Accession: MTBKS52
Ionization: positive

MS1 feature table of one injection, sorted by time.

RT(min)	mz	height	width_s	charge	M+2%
9.87	156.992	1.9e1	4	-	-
9.87	110.523	7.1e0	5	-	-
9.88	113.967	7.8e1	20	-	-
9.88	128.955	5.8e1	7	-	-
9.88	169.987	2.1e1	5	-	-
9.88	275.924	4.1e0	4	-	-
9.89	130.971	5.2e1	7	-	-
9.91	114.967	1.1e1	5	-	-
9.91	102.092	9.1e0	6	-	-
9.92	112.964	1.3e1	6	-	-
9.92	153.985	1.2e1	4	-	-
9.93	112.016	7.8e1	18	-	-
9.94	100.508	2.9e1	2	-	-
9.94	1461.560	5.1e0	5	-	-
9.94	131.970	4.1e0	6	-	-
9.95	333.250	7.1e0	3	-	-
9.97	111.522	2.4e1	14	-	-
9.99	141.968	8.1e1	5	-	-
9.99	139.992	3.5e1	3	-	-
9.99	115.966	2.3e1	3	-	-
10.00	143.958	2.1e1	10	-	-
10.00	159.994	7.9e0	3	-	-
10.00	182.978	1.7e1	6	-	-
10.01	112.962	1.5e1	5	-	-
10.02	446.259	8.2e1	4	-	-
10.02	128.955	5.9e1	9	-	-
10.02	447.274	2.7e1	5	-	-
10.03	141.962	5.6e1	12	-	-
10.05	111.985	1.8e1	4	-	-
10.05	135.079	6.1e0	4	-	-
10.05	113.968	6.3e1	4	-	-
10.05	100.506	2.5e1	5	-	-
10.05	165.993	1.6e1	3	-	-
10.10	126.963	6.1e0	7	-	-
10.10	129.043	4.1e0	4	-	-
10.11	114.074	9.0e0	6	-	-
10.11	241.888	1.9e1	3	-	-
10.11	172.004	1.3e1	6	-	-
10.12	110.521	7.7e0	4	-	-
10.12	130.011	5.4e0	5	-	-
10.13	112.967	1.6e1	4	-	-
10.13	156.981	1.1e1	4	-	-
10.13	137.989	1.0e1	6	-	-
10.14	119.086	9.1e0	6	-	-
10.14	101.074	7.7e0	4	-	-
10.15	360.317	1.4e1	4	-	-
10.15	335.211	9.1e0	3	-	-
10.16	128.957	6.2e1	20	-	-
10.17	277.228	8.1e0	4	-	-
10.17	146.980	6.1e0	4	-	-
10.18	184.991	2.6e1	5	-	-
10.18	141.021	7.1e0	6	-	-
10.18	143.015	6.3e0	3	-	-
10.20	113.016	1.1e1	8	-	-
10.20	171.149	4.3e0	3	-	-
10.21	130.971	5.0e1	5	-	-
10.21	160.983	7.1e0	6	-	-
10.22	115.968	2.7e1	4	-	-
10.22	154.993	2.6e1	5	-	-
10.22	144.991	9.0e0	4	-	-
10.22	766.300	6.1e0	7	-	-
10.23	113.020	1.7e1	7	-	-
10.24	135.120	8.7e1	14	-	-
10.24	100.509	3.5e1	16	-	-
10.24	149.136	2.4e1	6	-	-
10.25	209.202	2.1e1	4	-	-
10.26	141.966	5.7e1	5	-	-
10.26	297.249	5.0e1	5	-	-
10.26	192.187	1.1e1	3	-	-
10.27	677.394	9.3e1	9	-	-
10.27	705.341	8.9e1	4	-	-
10.27	368.150	7.3e1	5	-	-
10.27	366.151	7.1e1	5	-	-
10.27	515.328	5.8e1	7	-	-
10.27	111.981	1.8e1	4	-	-
10.27	121.103	1.8e1	8	-	-
10.27	159.970	1.1e1	4	-	-
10.27	335.262	1.1e2	11	-	-
10.27	366.158	7.1e1	9	-	-
10.27	186.967	4.8e1	9	-	-
10.27	182.984	1.7e1	3	-	-
10.27	703.393	1.6e1	7	-	-
10.27	107.084	1.5e1	10	-	-
10.27	772.323	1.1e1	5	-	-
10.28	261.231	1.1e2	9	-	-
10.28	1406.638	1.0e1	6	-	-
10.28	133.088	1.0e1	5	-	-
10.28	627.238	6.3e0	5	-	-
10.29	498.315	7.7e1	6	-	-
10.29	705.846	4.6e1	9	-	-
10.29	420.339	2.1e1	3	-	-
10.29	499.312	2.0e1	9	-	-
10.30	405.347	1.4e1	5	-	-
10.30	102.088	3.3e0	4	-	-
10.31	112.017	9.0e1	21	-	-
10.31	111.523	1.9e1	3	-	-
10.31	752.263	1.7e1	3	-	-
10.31	140.995	1.6e1	8	-	-
10.31	143.985	1.3e1	5	-	-
10.32	569.257	3.7e1	4	-	-
10.32	151.106	3.7e1	4	-	-
10.32	285.127	1.0e1	3	-	-
10.32	832.205	8.1e0	6	-	-
10.33	376.313	7.6e1	4	-	-
10.33	113.012	2.0e1	4	-	-
10.33	1042.521	6.1e0	3	-	-
10.34	731.299	1.1e2	7	-	-
10.34	130.973	4.6e1	5	-	-
10.34	435.349	6.1e0	4	-	-
10.35	425.291	5.2e1	5	-	-
10.35	341.275	4.9e1	4	-	-
10.35	229.147	1.3e1	4	-	-
10.35	114.967	6.1e0	3	-	-
10.36	110.021	4.3e1	12	-	-
10.36	253.217	2.4e1	4	-	-
10.36	397.226	1.5e1	2	-	-
10.36	112.521	1.4e1	6	-	-
10.37	420.348	4.0e1	5	-	-
10.37	140.966	8.1e0	4	-	-
10.38	191.182	3.6e1	5	-	-
10.38	781.327	7.8e0	3	-	-
10.38	136.119	5.5e0	4	-	-
10.38	695.412	1.1e2	4	-	-
10.38	113.017	1.7e1	11	-	-
10.39	367.649	4.2e1	7	-	-
10.40	701.370	5.7e1	5	-	-
10.40	101.508	7.1e0	5	-	-
10.41	569.243	2.7e1	9	-	-
10.41	434.349	2.4e1	5	-	-
10.41	366.652	2.3e1	7	-	-
10.42	130.967	3.8e1	6	-	-
10.42	568.230	1.7e1	6	-	-
10.43	145.945	1.1e1	5	-	-
10.44	112.964	1.5e1	8	-	-
10.44	405.365	7.1e0	4	-	-
10.44	213.157	3.8e1	5	-	-
10.44	135.122	2.1e1	5	-	-
10.44	243.882	7.1e0	8	-	-
10.45	141.964	6.0e1	10	-	-
10.45	115.965	2.7e1	5	-	-
10.46	111.978	1.9e1	8	-	-
10.46	112.518	1.8e1	5	-	-
10.46	163.108	9.1e0	5	-	-
10.47	541.301	1.2e1	3	-	-
10.48	139.991	4.2e1	7	-	-
10.48	336.262	2.4e1	4	-	-
10.48	101.072	9.9e0	8	-	-
10.49	153.997	7.1e0	9	-	-
10.49	145.974	6.2e0	5	-	-
10.49	100.510	3.1e1	11	-	-
10.49	368.647	1.2e1	4	-	-
10.50	128.955	4.5e1	8	-	-
10.50	172.004	1.3e1	6	-	-
10.50	101.011	5.3e0	4	-	-
10.50	102.085	5.1e0	3	-	-
10.51	128.959	5.3e1	6	-	-
10.52	732.315	5.1e1	8	-	-
10.52	415.207	1.1e1	3	-	-
10.52	667.244	1.0e1	5	-	-
10.52	100.014	9.1e0	11	-	-
10.54	261.227	1.1e2	5	-	-
10.54	705.850	4.5e1	8	-	-
10.54	674.295	1.4e1	4	-	-
10.55	705.339	7.3e1	3	-	-
10.55	768.265	5.1e0	2	-	-
10.55	497.302	5.9e1	7	-	-
10.55	696.412	4.9e1	3	-	-
10.55	286.124	2.7e1	3	-	-
10.55	1370.706	1.6e1	5	-	-
10.56	367.158	8.3e1	14	-	-
10.56	366.151	3.6e1	7	-	-
10.57	515.329	5.8e1	6	-	-
10.57	368.155	4.8e1	7	-	-
10.58	492.280	3.7e1	4	-	-
10.58	812.197	8.1e0	4	-	-
10.59	540.314	3.4e1	8	-	-
10.61	261.230	9.9e1	7	-	-
10.61	477.292	9.5e1	5	-	-
10.61	110.018	3.5e1	6	-	-
10.61	732.816	7.6e0	4	-	-
10.62	468.316	2.8e1	5	-	-
10.62	111.519	2.3e1	4	-	-
10.62	731.761	1.0e1	4	-	-
10.63	115.969	3.2e1	10	-	-
10.64	660.328	1.1e1	3	-	-
10.65	184.993	2.9e1	3	-	-
10.66	139.988	3.4e1	4	-	-
10.66	367.660	2.8e1	5	-	-
10.66	112.517	1.2e1	4	-	-
10.66	432.226	9.1e0	5	-	-
10.67	668.321	1.3e1	4	-	-
10.67	522.277	1.1e1	4	-	-
10.68	100.011	1.4e1	2	-	-
10.69	368.150	3.8e1	6	-	-
10.69	143.004	1.1e1	4	-	-
10.70	595.288	5.1e1	5	-	-
10.70	126.970	6.7e0	6	-	-
10.71	617.270	4.3e1	7	-	-
10.71	113.024	1.2e1	3	-	-
10.71	113.967	6.7e1	24	-	-
10.71	101.074	1.3e1	4	-	-
10.72	139.992	4.6e1	7	-	-
10.72	648.194	1.8e1	5	-	-
10.74	110.022	3.2e1	4	-	-
10.75	111.522	2.4e1	11	-	-
10.76	110.018	3.5e1	3	-	-
10.76	158.006	9.1e0	4	-	-
10.77	100.510	4.0e1	27	-	-
10.80	154.985	1.7e1	8	-	-
10.81	649.205	8.1e0	4	-	-
10.81	1049.527	5.8e0	4	-	-
10.82	141.968	7.7e1	9	-	-
10.82	115.969	2.9e1	4	-	-
10.82	1046.539	1.8e1	7	-	-
10.83	336.263	2.0e1	4	-	-
10.85	617.265	3.6e1	3	-	-
10.85	113.013	1.5e1	2	-	-
10.85	102.092	1.0e1	3	-	-
10.86	101.069	1.0e1	6	-	-
10.87	158.964	8.6e1	5	-	-
10.87	169.977	1.0e1	4	-	-
10.90	520.273	6.4e1	3	-	-
10.90	184.987	3.2e1	7	-	-
10.90	117.958	1.8e1	4	-	-
10.91	141.965	7.5e1	8	-	-
10.91	339.204	5.1e0	3	-	-
10.92	107.074	4.1e0	4	-	-
10.93	113.966	7.3e1	10	-	-
10.93	139.991	4.7e1	11	-	-
10.93	111.518	2.3e1	4	-	-
10.94	138.982	7.1e0	4	-	-
10.95	110.516	7.1e0	5	-	-
10.96	520.267	5.3e1	4	-	-
10.96	115.967	2.8e1	6	-	-
10.96	101.068	9.1e0	6	-	-
10.96	125.986	6.1e0	9	-	-
10.97	111.981	1.8e1	8	-	-
10.97	169.975	1.3e1	5	-	-
10.98	100.009	8.1e0	8	-	-
11.01	112.519	1.6e1	7	-	-
11.02	113.017	1.8e1	9	-	-
11.02	145.955	1.7e1	9	-	-
11.02	369.649	4.1e0	3	-	-
11.03	102.090	8.1e0	6	-	-
11.04	135.128	1.4e1	6	-	-
11.04	171.994	8.1e0	5	-	-
11.04	113.964	5.6e1	4	-	-
11.04	701.393	4.8e1	4	-	-
11.04	110.020	3.8e1	4	-	-
11.04	333.146	2.8e1	6	-	-
11.04	111.976	2.3e1	3	-	-
11.05	128.959	4.5e1	7	-	-
11.05	184.986	3.2e1	5	-	-
11.05	235.172	7.1e0	3	-	-
11.06	140.993	1.9e1	2	-	-
11.07	117.966	1.2e1	4	-	-
11.09	115.967	2.7e1	17	-	-
11.09	595.281	1.5e1	3	-	-
11.09	701.377	4.2e1	4	-	-
11.09	111.519	2.5e1	6	-	-
11.09	181.986	3.0e0	4	-	-
11.10	143.963	2.7e1	11	-	-
11.11	154.995	2.9e1	5	-	-
11.12	115.970	2.9e1	6	-	-
11.13	145.948	1.6e1	10	-	-
11.13	480.511	7.1e0	3	-	-
11.14	128.952	3.1e1	3	-	-
11.14	127.971	6.1e0	3	-	-
11.15	113.968	6.7e1	9	-	-
11.15	172.015	6.1e0	4	-	-
11.15	337.279	1.0e2	3	-	-
11.15	110.022	3.8e1	5	-	-
11.16	112.018	9.9e1	66	-	-
11.16	112.520	1.9e1	3	-	-
11.17	139.994	4.2e1	6	-	-
11.17	110.018	4.1e1	9	-	-
11.19	111.514	1.5e1	3	-	-
11.20	149.031	6.0e0	5	-	-
11.20	128.957	3.9e1	4	-	-
11.20	534.223	2.0e1	4	-	-
11.21	101.069	9.1e0	5	-	-
11.22	560.199	2.1e1	8	-	-
11.23	113.019	1.7e1	8	-	-
11.24	487.250	1.1e2	7	-	-
11.25	159.970	1.6e1	6	-	-
11.25	620.242	1.5e1	4	-	-
11.26	412.226	2.9e1	5	-	-
11.26	184.993	2.7e1	5	-	-
11.26	1009.494	2.4e1	7	-	-
11.26	140.999	1.7e1	5	-	-
11.26	522.812	1.2e1	4	-	-
11.26	570.274	9.1e0	5	-	-
11.27	338.317	1.5e1	4	-	-
11.28	337.285	1.1e2	4	-	-
11.28	110.018	3.2e1	5	-	-
11.28	115.971	2.2e1	4	-	-
11.28	998.596	1.1e1	4	-	-
11.29	130.970	3.5e1	12	-	-
11.29	300.982	1.6e1	3	-	-
11.29	566.199	1.2e1	3	-	-
11.30	542.327	9.9e1	13	-	-
11.30	1031.510	9.1e0	6	-	-
11.31	337.278	9.3e1	18	-	-
11.31	497.321	8.1e1	12	-	-
11.31	354.280	6.1e1	9	-	-
11.31	467.122	2.2e1	6	-	-
11.31	128.955	3.3e1	7	-	-
11.32	269.182	1.2e1	5	-	-
11.34	452.250	5.3e1	4	-	-
11.34	506.261	3.5e1	4	-	-
11.34	101.070	1.1e1	8	-	-
11.34	144.991	1.0e1	7	-	-
11.35	111.981	1.3e1	4	-	-
11.36	139.992	5.3e1	8	-	-
11.36	696.448	2.2e1	4	-	-
11.36	1024.576	1.5e1	3	-	-
11.36	125.976	1.1e1	5	-	-
11.37	111.522	3.3e1	6	-	-
11.37	113.017	2.3e1	17	-	-
11.39	100.509	4.4e1	16	-	-
11.39	554.265	8.6e0	6	-	-
11.39	1025.645	6.1e0	6	-	-
11.40	1115.340	6.1e0	4	-	-
11.41	261.224	5.4e1	3	-	-
11.41	110.020	3.6e1	4	-	-
11.42	115.970	2.6e1	5	-	-
11.42	522.663	1.2e1	4	-	-
11.42	128.952	3.1e1	9	-	-
11.42	1100.544	9.7e0	3	-	-
11.42	494.297	8.0e0	5	-	-
11.43	635.215	1.1e2	9	-	-
11.43	156.993	1.3e1	4	-	-
11.45	701.379	4.8e1	5	-	-
11.45	534.210	1.4e1	4	-	-
11.45	142.972	7.1e0	6	-	-
11.46	632.212	6.1e1	13	-	-
11.46	140.998	2.3e1	2	-	-
11.46	117.968	1.2e1	4	-	-
11.47	158.966	7.7e1	10	-	-
11.47	354.281	5.3e1	3	-	-
11.47	637.199	5.0e1	6	-	-
11.47	130.974	2.5e1	3	-	-
11.47	143.000	8.1e0	4	-	-
11.47	675.174	6.4e0	5	-	-
11.48	633.216	9.9e1	7	-	-
11.48	141.958	4.1e1	5	-	-
11.48	352.150	8.1e0	4	-	-
11.49	100.512	3.3e1	4	-	-
11.50	500.282	4.4e1	4	-	-
11.50	619.265	3.0e1	3	-	-
11.50	574.214	1.5e1	3	-	-
11.50	171.988	8.1e0	4	-	-
11.50	184.082	6.1e0	6	-	-
11.50	102.089	5.1e0	4	-	-
11.52	154.963	9.2e0	5	-	-
11.53	532.355	1.0e2	15	-	-
11.53	542.331	8.4e1	5	-	-
11.53	139.993	5.0e1	3	-	-
11.53	473.151	1.5e1	4	-	-
11.53	628.189	1.2e1	4	-	-
11.53	580.297	1.0e2	6	-	-
11.54	635.203	8.4e1	7	1	-
11.54	128.958	3.4e1	4	-	-
11.54	117.966	1.3e1	6	-	-
11.54	524.734	8.6e0	6	-	-
11.56	480.304	6.3e1	7	-	-
11.56	1051.646	4.2e1	5	-	-
11.57	596.309	4.3e1	8	-	-
11.57	154.986	2.6e1	4	-	-
11.57	560.407	2.2e1	4	-	-
11.57	169.982	1.5e1	3	-	-
11.58	111.515	1.9e1	4	-	-
11.58	101.079	1.4e1	4	-	-
11.58	543.808	6.1e0	5	-	-
11.59	601.267	6.1e1	5	-	-
11.59	110.021	4.0e1	9	-	-
11.59	140.996	2.6e1	8	-	-
11.59	521.632	9.6e0	5	-	-
11.62	488.257	6.3e1	11	-	-
11.62	452.246	4.7e1	3	-	-
11.62	111.521	2.7e1	3	-	-
11.63	158.970	6.4e1	5	-	-
11.64	507.279	8.5e1	12	-	-
11.64	139.994	5.2e1	12	-	-
11.64	506.265	1.8e1	5	-	-
11.64	1052.671	9.3e0	5	-	-
11.64	1009.487	5.1e0	6	-	-
11.64	101.065	1.1e1	5	-	-
11.65	505.253	4.3e1	10	-	-
11.66	336.268	7.7e1	7	-	-
11.66	112.521	2.5e1	9	-	-
11.67	507.288	9.5e1	6	-	-
11.67	156.990	1.4e1	5	-	-
11.68	527.243	8.5e1	9	-	-
11.68	143.962	3.0e1	5	-	-
11.69	333.249	1.1e2	9	-	-
11.69	563.195	2.7e1	3	-	-
11.69	130.971	2.2e1	3	-	-
11.69	113.022	1.9e1	6	-	-
11.70	561.179	3.8e1	3	-	-
